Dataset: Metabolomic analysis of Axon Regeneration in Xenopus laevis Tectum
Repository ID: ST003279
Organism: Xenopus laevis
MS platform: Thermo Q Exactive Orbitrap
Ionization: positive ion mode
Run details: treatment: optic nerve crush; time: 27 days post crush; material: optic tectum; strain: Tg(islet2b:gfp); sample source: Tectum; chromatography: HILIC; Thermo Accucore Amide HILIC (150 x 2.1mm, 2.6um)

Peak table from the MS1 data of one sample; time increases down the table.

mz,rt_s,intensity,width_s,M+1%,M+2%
258.2787,53,8.8e4,4,-,-
400.3045,53,8.6e4,6,-,-
621.4386,53,8.5e4,6,-,-
196.2057,53,8.2e4,4,-,-
352.1815,53,8.2e4,4,-,-
315.3079,53,8.2e4,13,-,-
245.1101,53,8.2e4,6,-,-
210.1332,53,8.0e4,4,-,-
165.1384,53,8.0e4,6,-,-
308.0269,53,7.9e4,6,-,-
484.1674,53,7.9e4,12,-,-
114.0663,53,7.3e4,4,-,-
363.1406,53,7.3e4,4,-,-
347.1669,53,7.2e4,4,-,-
182.1900,53,7.1e4,4,-,-
270.2422,55,7.4e4,6,-,-
121.0162,56,7.1e5,6,-,-
346.3095,56,6.8e5,6,-,-
432.2368,56,6.8e5,4,25,-
409.1824,56,6.6e5,7,18,-
597.3380,56,6.6e5,4,30,-
453.2083,56,6.5e5,4,17,-
398.2402,56,6.2e5,4,20,-
421.3162,56,6.1e5,6,28,-
300.2009,56,5.7e5,7,13,-
679.4011,56,5.5e5,4,34,-
453.1661,56,5.5e5,7,27,-
631.2992,56,5.5e5,4,29,39
553.3121,56,5.5e5,4,41,-
87.0922,56,4.9e5,6,-,-
388.2528,56,4.9e5,4,16,-
723.4269,56,4.6e5,4,36,-
641.3642,56,4.6e5,4,31,-
658.4717,56,4.5e5,4,-,-
587.2733,56,4.4e5,7,38,47
675.3254,56,4.3e5,4,40,32
685.3903,56,4.2e5,4,28,-
430.2423,56,4.2e5,4,-,-
228.2681,56,4.2e5,7,-,-
576.4090,56,4.1e5,6,-,-
493.3120,56,4.0e5,4,32,-
620.4351,56,4.0e5,4,-,-
614.4456,56,4.0e5,4,33,-
635.3749,56,3.7e5,4,44,-
566.3437,56,3.7e5,4,33,31
296.2940,56,3.7e5,7,24,-
340.3200,56,3.7e5,3,22,-
532.3828,56,3.6e5,7,-,-
487.3590,56,3.5e5,4,-,-
432.2791,56,3.5e5,4,18,-
207.0748,56,3.5e5,6,-,-
443.3331,56,3.5e5,6,-,-
179.0634,56,3.5e5,6,-,-
399.2495,56,3.4e5,6,-,-
509.2860,56,3.4e5,4,24,-
610.3699,56,3.4e5,4,50,25
543.2470,56,3.4e5,4,29,40
654.3960,56,3.4e5,4,35,22
312.2888,56,3.4e5,5,31,-
449.2859,56,3.4e5,4,33,-
497.2345,56,3.4e5,7,-,-
180.0586,56,3.4e5,13,-,-
429.3174,56,3.3e5,4,20,-
581.3642,56,3.3e5,4,20,-
527.2731,56,3.3e5,4,-,-
414.2140,56,3.2e5,4,-,-
488.3565,56,3.2e5,7,43,-
591.3487,56,3.2e5,4,-,-
537.3385,56,3.2e5,7,53,-
104.1054,56,3.2e5,6,-,-
438.3776,56,3.0e5,4,24,-
719.3515,56,3.0e5,4,38,65
314.3044,56,3.0e5,7,-,-
483.1639,56,3.0e5,4,-,-
270.2785,56,2.9e5,6,-,-
541.2605,56,2.9e5,4,-,-
415.3017,56,2.8e5,4,30,-
483.2469,56,2.8e5,4,40,26
348.3250,56,2.8e5,3,-,-
526.4296,56,2.7e5,4,33,-
570.4194,56,2.7e5,4,31,-
482.4040,56,2.7e5,7,40,-
465.2600,56,2.6e5,4,-,-
477.3421,56,2.6e5,4,-,-
437.1923,56,2.6e5,6,29,-
473.3433,56,2.6e5,4,-,-
479.3579,56,2.6e5,7,-,-
459.3277,56,2.6e5,4,-,-
242.2836,56,2.4e5,7,-,-
468.3883,56,2.4e5,4,-,-
219.0946,56,2.4e5,5,-,-
591.3853,56,2.4e5,3,-,-
663.4270,56,2.3e5,4,-,-
520.3315,56,2.3e5,4,-,-
478.2915,56,2.3e5,4,-,-
368.3513,56,2.3e5,7,29,-
337.1454,56,2.3e5,7,-,-
401.2862,56,2.2e5,4,-,-
680.4783,56,2.2e5,4,53,-
503.3328,56,2.2e5,3,-,-
410.3465,56,2.2e5,4,-,-
498.3987,56,2.2e5,4,-,-
444.3304,56,2.1e5,7,-,-
625.3904,56,2.1e5,4,-,-
703.5012,56,2.1e5,4,-,-
499.2207,56,2.1e5,4,-,-
424.3618,56,2.1e5,4,-,-
519.3279,56,2.0e5,4,-,-
570.4561,56,2.0e5,4,-,-
664.4615,56,2.0e5,7,45,-
399.3071,56,2.0e5,6,-,-
571.2989,56,2.0e5,4,-,-
405.2600,56,2.0e5,4,-,-
531.3852,56,2.0e5,4,-,-
615.3250,56,2.0e5,4,-,-
342.1010,56,2.0e5,4,-,-
481.2606,56,2.0e5,4,-,-
619.4009,56,2.0e5,4,-,-
461.3471,56,1.9e5,4,38,-
371.0912,56,1.9e5,4,-,-
742.4922,56,1.9e5,4,-,-
114.1108,56,1.9e5,6,-,-
575.3748,56,1.9e5,4,-,-
547.3590,56,1.9e5,4,43,-
440.3569,56,1.9e5,4,-,-
707.4322,56,1.9e5,4,-,-
867.5227,56,1.9e5,4,43,-
698.4224,56,1.8e5,7,-,-
330.3146,56,1.8e5,6,-,-
380.3359,56,1.8e5,4,-,-
459.3069,56,1.8e5,4,-,-
642.4765,56,1.8e5,4,-,-
659.5819,56,1.8e5,7,41,-
385.2911,56,1.8e5,3,-,-
306.1595,56,1.8e5,8,-,-
439.2207,56,1.7e5,4,-,-
454.3726,56,1.7e5,7,-,-
563.3540,56,1.7e5,4,58,-
763.3775,56,1.7e5,4,78,54
533.3437,56,1.7e5,4,-,-
751.4585,56,1.7e5,4,-,-
786.5192,56,1.7e5,4,42,-
445.3121,56,1.7e5,4,-,-
708.4874,56,1.6e5,4,-,-
279.0834,56,1.6e5,6,-,-
484.3828,56,1.6e5,4,-,-
371.2758,56,1.6e5,6,-,-
376.2576,56,1.6e5,4,-,-
270.3146,56,1.6e5,3,-,-
101.1076,56,1.6e5,10,-,-
729.4164,56,1.6e5,4,50,-
461.2863,56,1.6e5,4,-,-
449.3475,56,1.5e5,7,-,-
374.3407,56,1.5e5,7,-,-
526.3936,56,1.5e5,4,-,-
517.3694,56,1.5e5,4,-,-
331.2082,56,1.5e5,7,-,-
356.3149,56,1.5e5,7,-,-
635.4103,56,1.5e5,4,-,-
518.3099,56,1.4e5,4,9,-
556.4404,56,1.4e5,4,-,-
306.3056,56,1.4e5,5,-,-
313.3203,56,1.4e5,6,-,-
368.4241,56,1.4e5,7,-,-
396.3308,56,1.4e5,4,-,-
489.3173,56,1.4e5,4,-,-
531.3487,56,1.4e5,4,-,-
284.3409,56,1.4e5,6,-,-
272.2940,56,1.4e5,6,-,-
366.3203,56,1.3e5,6,-,-
708.5100,56,1.3e5,7,-,-
475.3018,56,1.3e5,3,-,-
516.2940,56,1.3e5,7,-,-
473.2634,56,1.3e5,7,-,-
686.5030,56,1.3e5,9,-,-
280.2992,56,1.3e5,8,-,-
663.4062,56,1.3e5,4,-,-
807.4042,56,1.2e5,7,-,-
407.1665,56,1.2e5,6,-,-
730.5289,56,1.2e5,4,68,-
505.3123,56,1.2e5,4,-,-
577.3696,56,1.2e5,8,-,-
614.4819,56,1.2e5,4,-,-
703.4223,56,1.1e5,8,-,-
786.4738,56,1.1e5,5,-,-
394.2120,56,1.1e5,8,-,-
752.5140,56,1.1e5,6,-,-
529.2704,56,1.1e5,4,-,-
542.4246,56,1.1e5,4,-,-
254.2836,56,1.1e5,6,-,-
629.3128,56,1.1e5,9,-,-
434.3113,56,1.1e5,4,-,-
150.1274,56,1.1e5,4,-,-
547.3228,56,1.1e5,6,-,-
431.2755,56,1.1e5,7,-,-
268.2111,56,1.1e5,7,-,-
156.0417,56,1.1e5,4,-,-
698.4660,56,1.1e5,4,-,-
791.4731,56,1.0e5,4,-,-
106.1115,56,1.0e5,10,-,-
